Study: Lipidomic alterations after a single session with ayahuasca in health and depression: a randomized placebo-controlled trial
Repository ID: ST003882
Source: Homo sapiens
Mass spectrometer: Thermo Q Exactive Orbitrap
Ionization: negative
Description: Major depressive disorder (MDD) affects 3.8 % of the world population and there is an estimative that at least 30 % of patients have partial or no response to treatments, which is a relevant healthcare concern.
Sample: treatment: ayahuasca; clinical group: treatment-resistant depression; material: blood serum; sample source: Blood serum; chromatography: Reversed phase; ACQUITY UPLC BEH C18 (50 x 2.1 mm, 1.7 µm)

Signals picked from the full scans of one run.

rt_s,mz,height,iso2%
520,227.0923,1.2e5,-
520,659.5499,4.3e5,-
520,621.2622,2.0e5,-
520,211.1340,1.9e5,-
520,259.1552,1.8e5,-
520,196.9943,1.5e5,-
520,116.0799,1.5e5,-
520,209.0046,1.4e5,-
520,375.2385,1.1e5,-
521,325.3113,3.9e5,-
521,625.2869,1.9e5,-
521,330.8928,1.9e5,-
521,471.2600,1.3e5,-
522,391.3052,4.1e5,-
522,141.0113,3.3e5,-
522,460.3305,2.4e5,-
522,200.1738,1.5e5,-
522,229.0447,1.3e5,-
523,531.2848,4.4e5,-
523,835.5349,3.2e5,-
523,525.3094,2.9e5,-
523,282.2522,2.0e5,-
523,228.0455,1.9e5,-
523,345.1555,1.8e5,-
523,183.0329,1.7e5,-
523,347.1713,1.6e5,-
523,257.2396,1.3e5,-
523,137.0275,4.5e5,-
523,521.2778,3.4e5,-
523,542.3004,2.9e5,-
523,116.3283,2.7e5,-
523,621.2080,2.3e5,-
523,387.2031,2.1e5,-
523,466.5807,2.1e5,-
523,640.2655,2.0e5,-
523,248.0801,1.9e5,-
523,676.2920,1.9e5,-
523,394.9812,1.9e5,-
523,479.3059,1.8e5,-
523,592.3208,1.7e5,-
523,496.3408,1.6e5,-
523,156.9984,1.6e5,-
523,203.9907,1.6e5,-
523,545.2279,1.5e5,-
523,300.2627,1.5e5,-
523,127.0400,1.5e5,-
524,854.5929,4.9e5,-
524,465.0340,4.1e5,-
524,407.2652,3.2e5,-
524,641.2613,2.9e5,-
524,689.3631,2.7e5,-
524,495.3175,2.0e5,-
524,647.5112,1.9e5,-
524,633.4937,1.9e5,-
524,116.5792,1.8e5,-
524,300.0810,1.8e5,-
524,691.3386,1.8e5,-
524,548.2970,1.6e5,-
524,845.6753,1.5e5,-
524,387.2739,1.5e5,-
524,495.4419,1.4e5,-
524,698.3297,1.4e5,-
524,291.0076,1.2e5,-
524,663.5288,1.2e5,-
524,269.1763,1.2e5,-
524,127.0764,1.0e5,-
525,391.3157,3.6e5,-
525,515.2812,2.8e5,-
525,463.3281,2.7e5,-
525,411.3484,2.1e5,-
525,356.9649,1.7e5,-
526,372.3039,2.9e5,-
526,433.3166,2.2e5,-
526,425.3644,2.1e5,-
526,118.9695,2.1e5,-
526,239.1289,1.8e5,-
526,327.2537,1.7e5,-
526,375.2028,1.6e5,-
526,431.2284,1.3e5,-
526,839.5739,1.3e5,-
526,492.2466,2.8e5,-
526,178.0954,2.4e5,-
526,100.9336,2.0e5,-
526,116.2039,1.9e5,-
526,215.1289,1.5e5,-
526,118.0411,1.4e5,-
526,229.1080,1.3e5,-
526,392.3086,1.2e5,-
527,465.5767,4.9e5,-
527,580.3394,3.5e5,-
527,517.2659,2.6e5,-
527,408.2864,2.1e5,-
527,551.3426,1.8e5,-
527,628.3459,1.5e5,-
527,259.1188,1.5e5,-
528,466.2651,2.5e5,-
528,358.9460,1.8e5,-
528,390.2955,1.2e5,-
528,276.9315,1.1e5,-
529,842.5909,2.4e5,-
529,370.8691,1.7e5,-
529,255.1240,1.6e5,-
529,186.1136,1.4e5,-
529,169.0169,1.4e5,-
529,187.1340,1.4e5,-
529,466.0478,1.3e5,-
530,565.2678,1.9e5,-
530,466.4330,1.6e5,-
530,361.1866,1.1e5,-
530,283.1552,1.0e5,-
530,197.9632,9.5e4,-
531,861.5500,4.8e5,-
531,543.3205,2.0e5,-
531,116.0799,1.2e5,-
531,616.2719,2.7e5,-
531,360.0169,2.2e5,-
531,418.3256,1.3e5,-
531,301.1294,1.1e5,-
532,369.3013,2.0e5,-
532,201.0767,1.6e5,-
532,396.9835,1.5e5,-
533,465.5656,2.9e5,-
533,301.1656,1.6e5,-
533,157.0504,1.5e5,-
533,345.1557,1.5e5,-
533,442.9794,1.2e5,-
533,532.2866,1.5e5,-
534,466.3373,4.2e5,-
534,301.0107,1.6e5,-
534,224.0233,1.5e5,-
534,394.9810,1.3e5,-
534,229.1080,1.0e5,-
535,547.2957,3.6e5,-
535,731.4777,2.5e5,-
535,209.9689,2.2e5,-
535,694.2477,2.0e5,-
535,510.3536,1.8e5,-
535,299.1865,1.7e5,-
535,695.2470,1.7e5,-
535,227.1654,1.4e5,-
535,123.9020,1.1e5,-
535,241.1807,1.1e5,-
536,203.0297,2.6e5,-
536,365.0318,2.3e5,-
536,216.9173,1.6e5,-
536,257.1394,1.6e5,-
536,280.9743,1.4e5,-
536,122.0329,1.4e5,-
536,387.3296,1.2e5,-
536,317.1967,1.2e5,-
536,480.3251,4.7e5,-
536,603.3065,2.5e5,-
536,766.2875,1.9e5,-
536,276.9313,1.8e5,-
536,449.0990,1.7e5,-
536,476.9854,1.6e5,-
536,475.2530,1.5e5,-
536,217.0899,1.5e5,-
536,200.1738,1.4e5,-
536,255.9489,1.4e5,-
536,269.0130,1.4e5,-
536,558.3034,1.4e5,-
536,331.1760,1.3e5,-
536,219.9990,1.2e5,-
536,141.0532,1.2e5,-
537,137.0274,3.7e5,-
537,445.2672,2.9e5,-
537,285.2073,1.9e5,-
537,140.9722,1.7e5,-
537,605.2509,1.6e5,-
537,403.2332,1.5e5,-
537,377.0034,1.4e5,-
537,225.1131,1.3e5,-
537,300.0811,1.3e5,-
538,141.0114,3.2e5,-
538,125.0972,2.2e5,-
538,446.2606,2.1e5,-
538,243.1603,1.8e5,-
538,200.9450,1.8e5,-
538,227.1289,1.6e5,-
538,645.2980,1.5e5,-
538,418.9137,1.5e5,-
538,248.0798,1.4e5,-
538,276.9430,1.1e5,-
539,597.2181,2.6e5,-
539,215.0099,2.6e5,-
539,549.2952,2.1e5,-
539,113.0608,1.7e5,-
539,182.9886,1.3e5,-
539,421.2997,2.2e5,-
539,693.3016,2.2e5,-
539,508.4801,2.1e5,-
539,357.1919,1.9e5,-
539,434.8606,1.8e5,-
539,541.3459,1.7e5,-
539,794.5700,1.3e5,-
540,141.0224,4.1e5,-
540,693.2468,3.7e5,-
540,563.2346,3.1e5,-
540,391.3157,2.4e5,-
